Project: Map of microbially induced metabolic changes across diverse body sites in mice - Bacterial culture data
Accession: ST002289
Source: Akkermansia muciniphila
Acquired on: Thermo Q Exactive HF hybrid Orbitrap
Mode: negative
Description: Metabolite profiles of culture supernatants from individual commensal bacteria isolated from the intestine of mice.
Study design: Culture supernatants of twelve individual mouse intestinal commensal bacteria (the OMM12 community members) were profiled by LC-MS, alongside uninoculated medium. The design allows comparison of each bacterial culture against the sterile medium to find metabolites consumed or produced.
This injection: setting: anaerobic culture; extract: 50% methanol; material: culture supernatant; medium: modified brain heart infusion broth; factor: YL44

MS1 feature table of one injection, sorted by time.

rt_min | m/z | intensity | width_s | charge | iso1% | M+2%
4.30 | 159.869 | 1.4e4 | 25 | - | - | -
4.30 | 308.097 | 1.2e4 | 17 | - | - | -
4.30 | 144.038 | 1.0e4 | 13 | - | - | -
4.30 | 169.834 | 8.1e3 | 11 | - | - | -
4.30 | 183.029 | 6.9e3 | 4 | - | - | -
4.30 | 343.890 | 6.9e3 | 18 | - | - | -
4.31 | 225.914 | 6.5e4 | 35 | - | - | -
4.31 | 132.900 | 3.0e4 | 15 | - | - | -
4.31 | 212.978 | 2.7e4 | 4 | - | - | -
4.31 | 229.951 | 2.7e4 | 17 | - | - | -
4.31 | 198.087 | 1.9e4 | 7 | - | - | -
4.31 | 187.013 | 1.4e4 | 11 | - | - | -
4.31 | 172.946 | 1.3e4 | 31 | - | - | -
4.31 | 104.953 | 1.3e4 | 50 | - | - | -
4.31 | 119.924 | 1.0e4 | 16 | - | - | -
4.32 | 333.998 | 5.1e4 | 14 | 1 | 12 | -
4.32 | 306.967 | 2.5e4 | 13 | - | - | -
4.32 | 169.047 | 1.9e4 | 9 | - | - | -
4.32 | 202.071 | 1.9e4 | 6 | - | - | -
4.32 | 167.836 | 1.6e4 | 14 | - | - | -
4.32 | 214.071 | 1.4e4 | 7 | - | - | -
4.32 | 461.107 | 1.2e4 | 7 | - | - | -
4.32 | 92.928 | 1.2e4 | 22 | - | - | -
4.32 | 157.930 | 9.3e3 | 38 | - | - | -
4.32 | 173.962 | 9.0e3 | 28 | - | - | -
4.32 | 270.960 | 8.9e3 | 8 | - | - | -
4.32 | 241.068 | 8.8e3 | 9 | - | - | -
4.32 | 213.016 | 8.8e3 | 7 | - | - | -
4.32 | 414.161 | 8.2e3 | 9 | - | - | -
4.32 | 150.889 | 8.0e3 | 14 | - | - | -
4.32 | 93.009 | 7.9e3 | 9 | - | - | -
4.32 | 94.925 | 7.5e3 | 37 | - | - | -
4.32 | 245.077 | 7.1e3 | 5 | - | - | -
4.32 | 256.936 | 6.8e3 | 44 | - | - | -
4.32 | 283.129 | 6.7e3 | 6 | - | - | -
4.32 | 124.954 | 6.3e3 | 15 | - | - | -
4.32 | 207.050 | 6.3e3 | 12 | - | - | -
4.33 | 274.985 | 2.9e4 | 9 | - | - | -
4.33 | 157.870 | 2.9e4 | 11 | - | - | -
4.33 | 228.980 | 2.4e4 | 9 | - | - | -
